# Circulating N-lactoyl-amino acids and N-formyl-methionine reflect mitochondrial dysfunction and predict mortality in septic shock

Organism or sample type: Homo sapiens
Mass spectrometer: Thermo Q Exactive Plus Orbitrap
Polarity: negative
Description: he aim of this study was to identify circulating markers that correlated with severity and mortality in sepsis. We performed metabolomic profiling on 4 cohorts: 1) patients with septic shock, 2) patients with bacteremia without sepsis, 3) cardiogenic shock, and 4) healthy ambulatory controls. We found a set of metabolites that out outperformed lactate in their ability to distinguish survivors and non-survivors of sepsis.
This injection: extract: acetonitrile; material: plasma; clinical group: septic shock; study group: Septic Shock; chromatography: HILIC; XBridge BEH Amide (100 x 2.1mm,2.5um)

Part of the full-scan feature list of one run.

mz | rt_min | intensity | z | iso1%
269.212 | 1.45 | 1.2e6 | 1 | 16
73.030 | 1.45 | 9.4e5 | - | -
449.131 | 1.45 | 8.2e5 | - | -
591.463 | 1.45 | 6.1e5 | 1 | 38
96.960 | 1.45 | 5.0e5 | - | -
231.553 | 1.45 | 4.6e5 | - | -
589.447 | 1.45 | 4.2e5 | - | -
107.038 | 1.45 | 3.9e5 | - | -
419.208 | 1.45 | 3.5e5 | - | -
136.017 | 1.45 | 3.2e5 | - | -
556.445 | 1.45 | 2.9e5 | - | -
126.017 | 1.45 | 2.8e5 | - | -
222.158 | 1.45 | 2.8e5 | - | -
238.153 | 1.45 | 2.7e5 | - | -
321.243 | 1.45 | 2.7e5 | - | -
575.468 | 1.45 | 2.6e5 | - | -
274.039 | 1.45 | 2.6e5 | - | -
573.453 | 1.45 | 2.5e5 | - | -
277.996 | 1.45 | 2.4e5 | - | -
285.207 | 1.45 | 1.7e5 | - | -
183.103 | 1.45 | 1.5e5 | - | -
267.197 | 1.47 | 1.0e6 | - | -
185.155 | 1.47 | 1.0e6 | - | -
266.009 | 1.47 | 6.6e5 | - | -
329.176 | 1.47 | 5.0e5 | - | -
448.168 | 1.47 | 4.3e5 | - | -
87.045 | 1.47 | 4.2e5 | - | -
290.143 | 1.47 | 4.0e5 | - | -
261.007 | 1.47 | 3.9e5 | - | -
242.013 | 1.47 | 3.8e5 | - | -
115.076 | 1.47 | 3.6e5 | - | -
226.068 | 1.47 | 3.6e5 | - | -
219.139 | 1.47 | 2.8e5 | - | -
291.197 | 1.47 | 2.3e5 | - | -
206.997 | 1.47 | 1.9e5 | - | -
359.187 | 1.47 | 1.2e5 | - | -
136.040 | 1.47 | 1.2e5 | - | -
433.009 | 1.49 | 1.2e6 | - | -
868.607 | 1.49 | 1.1e6 | 1 | 66
866.590 | 1.49 | 9.3e5 | 1 | 50
